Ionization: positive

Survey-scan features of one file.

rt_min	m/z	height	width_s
15.42	703.554	1.3e1	8
15.42	270.281	1.1e1	12
15.42	112.962	7.4e0	11
15.42	500.813	5.1e0	9
15.42	707.484	4.1e0	6
15.44	523.859	8.1e0	4
15.44	137.963	8.1e0	19
15.46	396.335	1.5e1	4
15.46	170.102	9.7e0	10
15.46	628.497	9.1e0	9
15.46	282.231	8.4e0	8
15.46	109.515	6.1e0	16
15.46	673.546	6.1e0	7
15.47	144.985	1.3e1	8
15.47	572.449	6.1e0	21
15.49	928.253	1.2e1	15
15.49	531.396	8.1e0	10
15.49	174.978	8.1e0	6
15.49	119.957	7.1e0	14
15.49	672.539	6.1e0	13
15.51	621.286	1.9e1	14
15.51	509.403	9.1e0	10
15.51	108.910	7.1e0	8
15.52	751.495	6.1e0	15
15.54	149.021	1.1e1	10
15.54	423.331	7.1e0	9
15.56	199.181	8.1e0	7
15.56	291.252	7.1e0	7
15.56	224.989	4.1e0	7
15.58	429.399	1.6e1	5
15.58	415.394	1.1e1	7
15.58	528.421	1.1e1	10
15.58	791.233	9.1e0	10
15.58	112.086	8.1e0	15
15.58	114.956	7.1e0	12
15.58	410.352	6.1e0	7
15.59	149.025	1.3e1	24
15.61	611.180	1.1e1	7
15.61	103.956	1.0e1	8
15.61	286.907	6.8e0	10
